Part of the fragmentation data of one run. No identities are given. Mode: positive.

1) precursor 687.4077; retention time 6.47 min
687.415(10000) | 549.487(8228) | 550.489(1558) | 685.437(548) | 551.495(466)

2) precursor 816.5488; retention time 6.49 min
816.558(10000) | 814.552(2413) | 323.111(2085) | 759.501(1743) | 305.104(1650) | 644.407(1464) | 813.559(1228) | 277.110(1216) | 756.531(1191) | 259.098(1104)
287.090(966) | 293.169(829) | 757.542(829) | 647.383(817) | 362.153(800) | 587.345(652) | 645.415(576) | 699.480(564) | 703.421(525) | 261.109(501)
316.155(495) | 294.172(480) | 231.104(474) | 379.182(419) | 704.443(392) | 753.538(392) | 270.149(383) | 588.355(374) | 754.533(362) | 363.163(356)
642.409(335) | 475.212(332) | 532.281(332) | 760.491(332) | 707.387(308) | 360.145(302)

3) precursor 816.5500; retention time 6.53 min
816.559(10000) | 814.541(2698) | 756.541(1421) | 323.112(1178) | 644.413(959) | 813.573(930) | 362.163(909) | 259.100(830) | 231.101(800) | 757.546(770)
759.497(721) | 704.426(716) | 305.109(691) | 647.375(681) | 277.104(636) | 645.424(567) | 334.164(477) | 754.529(437)

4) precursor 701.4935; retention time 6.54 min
563.505(10000) | 561.484(9943) | 562.485(4914) | 698.484(4857)

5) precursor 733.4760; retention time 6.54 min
733.487(10000) | 673.466(1263) | 561.339(1094) | 730.518(1089) | 279.089(1042) | 731.526(897) | 674.466(566) | 621.362(526) | 297.098(473) | 562.341(392)
449.216(370) | 617.398(316) | 251.096(299) | 235.096(233) | 618.396(228) | 509.238(200) | 233.083(199) | 261.083(182) | 505.279(175) | 622.373(170)
353.161(166) | 506.280(161) | 675.467(158) | 207.103(145) | 280.092(140) | 217.084(124) | 262.079(101) | 478.236(97) | 547.279(93) | 298.102(91)
677.416(88) | 695.473(85) | 450.218(84) | 589.515(84) | 619.398(80) | 563.346(77)

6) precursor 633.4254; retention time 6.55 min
521.309(10000) | 523.316(8791) | 409.186(4413)

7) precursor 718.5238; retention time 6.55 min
575.500(10000) | 577.514(4756) | 576.507(3225) | 716.508(2050) | 578.519(1506) | 715.525(748) | 335.219(577) | 279.158(465) | 579.524(406)

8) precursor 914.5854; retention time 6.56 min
914.598(10000) | 854.577(1221) | 856.585(953) | 332.187(933) | 418.186(880) | 855.586(853) | 372.183(806) | 354.171(736) | 400.171(689) | 326.178(579)
378.191(565) | 360.183(555) | 857.601(488) | 796.564(475) | 742.447(432) | 911.630(432) | 912.642(432) | 382.168(415) | 798.517(405) | 344.186(398)
355.171(378) | 342.172(374) | 795.569(365) | 327.185(345) | 308.164(328) | 401.173(328) | 794.558(311) | 314.188(304) | 286.178(284)

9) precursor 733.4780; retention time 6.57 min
733.489(10000) | 730.522(1572) | 673.461(1149) | 561.338(1126) | 279.087(901) | 674.466(730) | 731.530(598) | 261.078(477) | 449.211(439) | 618.401(344)
297.099(323) | 562.343(268) | 621.359(250) | 280.090(243) | 233.084(217) | 622.374(212) | 617.395(205) | 505.280(201) | 450.210(198) | 207.100(187)
675.468(181) | 619.403(179) | 251.094(168) | 506.270(160) | 235.100(156) | 298.101(132) | 563.341(131) | 353.151(129) | 597.480(123) | 409.220(119)
239.094(118) | 492.324(115) | 509.241(101) | 293.174(93) | 623.380(93)

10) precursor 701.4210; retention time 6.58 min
701.430(10000) | 698.480(528) | 699.002(505)

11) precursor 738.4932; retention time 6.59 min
735.495(10000) | 736.503(4727) | 734.489(3616) | 738.501(3052) | 597.485(2883) | 575.505(2396) | 695.461(2178) | 577.519(1652) | 598.489(1488) | 697.477(1193)
576.505(1089) | 563.345(1067) | 696.462(1056) | 599.500(990) | 675.466(974) | 164.007(941) | 674.470(875) | 733.486(875) | 279.087(826) | 623.393(646)
451.223(558) | 221.086(525) | 280.089(498) | 676.481(465) | 562.336(460) | 239.097(454)

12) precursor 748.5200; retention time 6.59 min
748.529(10000) | 688.511(2158) | 689.518(1304) | 666.534(1060) | 576.388(865) | 506.345(757) | 636.414(720) | 446.315(692) | 228.086(454)

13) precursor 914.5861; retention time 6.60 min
914.596(10000) | 856.592(3716) | 360.178(2856) | 744.463(2131) | 378.192(2047) | 912.631(1660) | 796.581(1525) | 332.183(1449) | 911.638(1390) | 854.579(1205)
857.595(1196) | 314.170(1121) | 855.598(1078) | 354.166(1019) | 794.550(961) | 400.176(868) | 797.583(859) | 333.180(851) | 358.163(826) | 372.176(826)
296.160(724) | 388.241(716) | 342.180(699) | 418.179(699)

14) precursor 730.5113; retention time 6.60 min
279.090(10000) | 297.097(7335) | 261.079(6339) | 728.511(6236) | 673.461(5317) | 477.313(5103) | 233.082(3509) | 561.331(3443) | 294.134(3191) | 305.177(2180)
251.093(2127) | 618.397(2114) | 353.160(1648) | 589.512(1449) | 619.402(1449) | 621.348(1436) | 361.237(1356) | 558.375(1356) | 391.286(1316) | 289.142(1302)
506.270(1276) | 727.522(1263) | 674.468(1209) | 622.383(1197) | 562.347(1156)

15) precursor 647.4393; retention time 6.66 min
647.449(10000) | 535.323(1217) | 536.323(366) | 423.193(329) | 479.256(181) | 424.199(129) | 537.329(117)

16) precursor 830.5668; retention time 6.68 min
830.576(10000) | 828.561(1786) | 770.553(1517) | 334.162(860) | 288.161(710) | 658.430(662) | 771.556(592) | 598.410(567) | 718.441(514) | 486.286(483)
710.535(421) | 295.122(404) | 768.538(340) | 260.164(336) | 659.432(334) | 316.158(311) | 546.305(307) | 277.104(289) | 769.536(289) | 261.151(258)
599.408(258) | 335.175(256) | 711.537(239) | 656.418(229) | 306.176(221) | 544.288(217) | 487.282(211) | 716.434(211) | 826.587(194) | 270.152(184)
772.562(181) | 352.181(167) | 242.157(161)

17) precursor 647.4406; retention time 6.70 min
647.448(10000) | 589.440(1487) | 535.322(1359) | 537.338(1174) | 213.078(989) | 477.318(739) | 536.328(605) | 423.201(584) | 645.482(385) | 365.195(333)
425.220(302) | 590.448(274) | 644.482(269) | 391.279(246) | 311.072(244)

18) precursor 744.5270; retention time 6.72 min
251.093(10000) | 269.103(9609) | 742.522(9273) | 687.480(7089) | 572.392(4584) | 575.353(3574) | 515.331(3349) | 684.516(3085) | 233.081(2806) | 403.208(2458)
463.229(2311) | 460.264(2198) | 685.519(2149) | 627.461(2075) | 308.149(1890) | 630.398(1714) | 205.086(1620) | 635.370(1592) | 632.413(1571) | 223.094(1474)
195.002(1366) | 573.397(1357) | 262.141(1111) | 520.280(1111) | 688.485(1077) | 741.526(1062) | 348.143(891) | 244.133(877) | 305.172(877) | 549.492(877)
461.274(822) | 603.533(710) | 633.422(671) | 381.226(612) | 576.367(612) | 288.129(573)

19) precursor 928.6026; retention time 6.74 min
928.611(10000) | 868.595(1931) | 344.186(1525) | 390.191(1373) | 372.181(1301) | 869.607(1233) | 326.178(1209) | 354.170(838) | 756.463(646) | 280.169(555)
870.610(491) | 327.178(451) | 373.190(431) | 308.163(423) | 757.478(419) | 696.456(399) | 808.563(399) | 809.578(399) | 816.490(363) | 298.178(339)

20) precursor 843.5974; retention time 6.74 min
346.164(10000) | 782.551(7526) | 300.160(6215) | 318.175(5008) | 670.428(4301) | 722.529(3741) | 282.150(3239) | 783.564(3137) | 364.170(3108) | 328.151(2974)
730.450(2886) | 272.165(2650) | 254.150(2444) | 347.171(2296) | 610.403(2296) | 301.159(2268) | 611.403(2224) | 587.356(2194) | 319.178(2076) | 671.430(2032)
558.310(1884) | 498.285(1812) | 559.306(1635) | 283.153(1532) | 839.618(1458) | 731.466(1296) | 273.150(1266) | 291.161(1222)

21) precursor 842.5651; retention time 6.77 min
842.576(10000) | 346.165(1230) | 782.558(978) | 300.160(891) | 670.428(806) | 610.410(657) | 318.171(602) | 783.560(513) | 347.170(453) | 730.451(438)
364.176(430) | 328.156(382) | 254.156(355) | 282.152(352) | 272.167(300) | 611.407(265) | 671.438(226) | 273.155(225) | 722.529(215) | 498.283(199)
319.172(194) | 558.299(194) | 723.535(189) | 301.159(182) | 731.457(163) | 587.356(149) | 784.561(149) | 839.611(115) | 588.365(109) | 343.191(103)
499.282(101) | 348.175(100) | 559.312(97) | 255.144(93) | 283.151(89) | 840.617(82)

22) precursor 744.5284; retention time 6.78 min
744.537(10000) | 742.522(2360) | 251.093(1830) | 572.392(1460) | 684.516(1228) | 460.265(1005) | 632.411(889) | 308.148(668) | 573.396(666) | 685.523(647)
195.006(513) | 630.400(509) | 603.530(507) | 687.479(494) | 234.147(392) | 269.107(370) | 233.084(368) | 578.523(338) | 520.292(336) | 262.144(332)
244.137(321) | 205.086(311) | 489.313(285) | 741.533(285) | 740.541(281) | 633.419(270) | 698.483(251) | 549.490(243) | 697.474(236) | 570.372(219)
574.397(204) | 575.354(202) | 461.271(200) | 682.500(198) | 290.135(191) | 311.116(183)

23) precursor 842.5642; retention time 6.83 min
842.574(10000) | 346.165(2128) | 783.572(1277) | 782.554(1074) | 300.159(705) | 328.155(695) | 670.429(612) | 282.150(529) | 610.409(529) | 318.173(472)
730.454(435) | 671.444(372) | 611.409(352) | 722.532(346) | 558.294(342) | 347.168(339) | 301.152(326) | 364.170(306) | 305.146(296)

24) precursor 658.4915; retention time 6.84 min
658.500(10000) | 225.077(4417) | 601.440(4319) | 489.318(3269) | 549.338(1997) | 546.375(1960) | 377.192(1655) | 207.067(1049) | 602.447(1047) | 656.486(1005)
547.378(832) | 179.068(760) | 434.247(654) | 437.212(612) | 189.053(562) | 550.346(523) | 490.327(435) | 226.081(305) | 197.081(295) | 161.059(249)
243.087(206) | 322.124(197) | 265.069(188) | 378.194(186) | 355.208(168)

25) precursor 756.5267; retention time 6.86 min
320.148(10000) | 585.389(8255) | 472.264(8220) | 696.515(6891) | 584.392(6399) | 246.149(5908) | 302.141(4393) | 274.153(4052) | 228.144(3142)

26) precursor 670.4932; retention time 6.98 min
670.501(10000) | 558.372(1906) | 446.251(1459) | 559.378(679) | 447.249(441) | 334.126(254) | 428.238(224) | 316.118(136)

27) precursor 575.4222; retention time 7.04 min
575.430(10000) | 463.302(1447) | 464.307(319) | 351.177(228) | 352.179(93) | 465.312(77)

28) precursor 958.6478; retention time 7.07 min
349.128(10000) | 956.650(7711) | 898.639(5885) | 331.121(5636) | 367.139(4076) | 303.120(3980) | 901.608(3181) | 899.646(3122) | 406.181(2666) | 342.170(2323)
321.138(2246) | 786.514(1904) | 846.527(1847) | 407.187(1695) | 424.203(1657) | 313.111(1599)

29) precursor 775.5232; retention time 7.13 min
775.534(10000) | 663.407(1890) | 267.088(1060) | 551.280(613) | 664.407(589) | 772.513(446) | 495.229(368) | 589.331(356) | 773.539(356)

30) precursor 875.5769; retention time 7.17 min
875.589(10000) | 872.623(4045) | 873.628(3035) | 323.114(1921) | 305.103(1648) | 815.562(1328) | 259.098(1133) | 812.604(823) | 703.438(820) | 700.474(739)
287.090(553) | 588.353(495) | 813.604(486) | 277.112(460) | 816.566(435) | 643.423(416) | 531.288(381) | 324.114(353) | 871.614(349) | 760.496(329)
362.162(300) | 704.438(300) | 501.316(288) | 316.152(273) | 306.109(271) | 761.505(268) | 591.308(262) | 701.482(256) | 290.176(240) | 814.611(240)
755.536(236) | 380.172(214) | 445.252(211) | 379.172(205) | 249.116(193) | 759.509(185)

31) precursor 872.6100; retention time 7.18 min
872.623(10000) | 323.113(3694) | 870.606(2482) | 305.102(2395) | 815.564(2347) | 812.603(1738) | 277.108(1366) | 700.473(1194) | 703.434(1191) | 287.093(1116)
259.098(1082) | 362.159(825) | 813.608(784) | 643.422(780) | 316.154(746) | 816.561(701) | 755.538(692) | 324.114(667) | 531.293(585) | 591.317(558)
588.346(547) | 701.471(534) | 644.424(407) | 814.610(400) | 760.500(377) | 762.499(359) | 763.470(356) | 317.153(342) | 334.170(342) | 379.180(329)
261.116(322) | 306.113(322) | 699.478(301) | 761.497(298) | 810.590(298) | 241.083(284)

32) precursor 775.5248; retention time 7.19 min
775.532(10000) | 663.406(1982) | 664.415(1078) | 195.006(685) | 265.072(579) | 335.217(537) | 637.423(537) | 551.282(510)

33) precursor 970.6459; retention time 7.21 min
970.659(10000) | 418.187(1462) | 910.637(1105) | 400.179(681) | 354.169(653) | 372.181(584) | 798.514(577) | 344.186(549) | 326.171(502) | 911.647(490)
799.519(386) | 850.623(377) | 858.542(367) | 859.540(352) | 351.116(311) | 419.191(295) | 715.435(295)

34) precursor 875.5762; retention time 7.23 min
875.587(10000) | 872.623(3684) | 873.624(2317) | 323.112(1743) | 815.564(1257) | 305.102(1083) | 812.607(826) | 259.097(785) | 287.093(746) | 277.106(581)
703.440(577) | 816.570(533) | 643.411(509) | 324.116(406) | 871.610(381) | 755.533(356) | 813.603(331) | 700.480(312) | 261.111(280) | 362.163(279)
756.544(260) | 231.098(237) | 704.432(217) | 379.168(209) | 278.115(205) | 701.476(205) | 306.103(186) | 531.285(185) | 588.342(182) | 763.465(180)
241.084(176) | 644.414(176) | 591.306(169) | 760.490(144) | 617.401(138) | 325.120(131)

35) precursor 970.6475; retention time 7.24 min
910.641(10000) | 418.184(8435) | 911.651(6508) | 372.182(5170) | 400.175(4625) | 798.515(4468) | 326.174(3991) | 354.177(3878) | 308.164(3854) | 419.188(3197)
738.493(3017) | 858.534(2607) | 351.111(2472) | 850.614(2380) | 851.630(2380) | 305.098(2291) | 382.159(2199) | 344.194(2153) | 355.176(2109) | 390.184(1995)
913.680(1995) | 686.376(1905)

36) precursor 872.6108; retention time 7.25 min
872.623(10000) | 323.113(3733) | 870.605(2964) | 305.104(1962) | 812.599(1539) | 813.599(1447) | 700.474(1281) | 815.564(1220) | 643.413(853) | 287.092(826)
755.548(765) | 379.181(746) | 259.099(742) | 703.439(696) | 362.159(691) | 277.107(622) | 701.481(594) | 811.586(561) | 814.619(515) | 758.480(501)
380.174(496) | 760.497(487) | 816.568(468) | 763.467(464) | 531.293(450) | 316.152(408) | 673.457(408) | 698.471(399)

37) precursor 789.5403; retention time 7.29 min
789.551(10000) | 786.586(2468) | 787.591(1896) | 677.424(1113) | 279.085(776) | 729.526(679) | 617.404(597) | 505.271(523) | 678.432(496) | 674.459(381)
565.300(365) | 562.339(317) | 675.460(292) | 730.528(282) | 618.405(280) | 548.391(247) | 566.300(216) | 679.439(189) | 393.154(186) | 785.572(172)
280.093(168) | 235.093(142) | 297.099(141) | 547.278(137) | 450.211(131) | 563.336(129) | 207.098(127) | 544.319(106) | 251.087(105)

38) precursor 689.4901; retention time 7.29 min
689.492(10000) | 549.485(4783) | 577.372(1855) | 550.487(1775) | 465.243(729) | 578.371(432) | 551.493(387) | 579.384(387) | 686.448(366) | 466.250(358)

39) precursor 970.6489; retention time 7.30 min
970.660(10000) | 418.184(1740) | 910.636(983) | 798.515(846) | 372.182(841) | 911.652(808) | 326.170(723) | 344.184(576) | 912.664(553) | 400.178(544)
354.170(534) | 850.624(496) | 913.670(397)

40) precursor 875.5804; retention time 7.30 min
875.588(10000) | 872.623(3728) | 873.627(2761) | 323.114(2180) | 305.102(1703) | 287.090(1146) | 277.113(1063) | 259.100(824) | 812.607(787) | 703.439(707)
324.119(674) | 815.565(657) | 295.120(636) | 816.576(611) | 262.121(515) | 700.475(511) | 871.607(481) | 260.108(431) | 704.447(368) | 813.598(360)
362.164(356) | 643.416(347)

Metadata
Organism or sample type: Pseudomonas
Acquired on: micrOTOF-Q II
Preparation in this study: Isolates cultured and extracted; LC-MS/MS on a Bruker micrOTOF-Q II.
Method: micrOTOF-Q II LC-MS/MS
Study: 262 Pseudomonas Collection
Tags: Pseudomonas, Natural Prodcuts, Specialized Metabolites
